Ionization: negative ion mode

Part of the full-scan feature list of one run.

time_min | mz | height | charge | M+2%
0.22 | 146.897 | 2.6e1 | - | -
0.32 | 250.945 | 3.7e1 | - | -
0.32 | 247.942 | 2.6e1 | - | -
0.32 | 220.836 | 1.6e1 | - | -
0.41 | 306.791 | 2.9e1 | - | -
0.44 | 161.896 | 3.8e1 | - | -
0.44 | 305.792 | 2.3e1 | - | -
0.44 | 300.797 | 1.9e1 | - | -
0.46 | 304.792 | 3.3e1 | - | -
0.56 | 304.785 | 2.4e1 | - | -
0.56 | 305.790 | 2.2e1 | - | -
0.56 | 307.788 | 1.7e1 | - | -
0.58 | 156.895 | 4.5e1 | - | -
0.58 | 158.894 | 3.4e1 | - | -
0.61 | 306.788 | 2.4e1 | - | -
0.61 | 143.901 | 1.7e1 | - | -
0.65 | 146.900 | 2.1e1 | - | -
0.65 | 140.902 | 1.6e1 | - | -
0.71 | 532.881 | 8.3e2 | - | -
0.71 | 402.920 | 7.9e2 | 1 | 40
0.71 | 548.858 | 6.4e2 | - | -
0.71 | 662.838 | 4.3e2 | 1 | 43
0.71 | 534.881 | 3.5e2 | - | -
0.71 | 792.799 | 3.4e2 | 1 | -
0.71 | 517.903 | 3.1e2 | - | -
0.71 | 564.836 | 2.5e2 | - | -
0.71 | 500.926 | 2.4e2 | - | -
0.71 | 386.945 | 2.3e2 | - | -
0.71 | 777.822 | 1.8e2 | - | -
0.71 | 550.855 | 1.7e2 | - | -
0.71 | 1036.746 | 1.7e2 | - | -
0.71 | 760.842 | 1.5e2 | - | -
0.71 | 890.799 | 1.5e2 | - | -
0.71 | 387.946 | 1.2e2 | - | -
0.71 | 679.815 | 1.1e2 | - | -
0.71 | 924.760 | 8.9e1 | - | -
0.71 | 552.851 | 7.4e1 | - | -
0.71 | 665.822 | 7.2e1 | - | -
0.71 | 1054.721 | 6.7e1 | - | -
0.71 | 824.752 | 6.0e1 | - | -
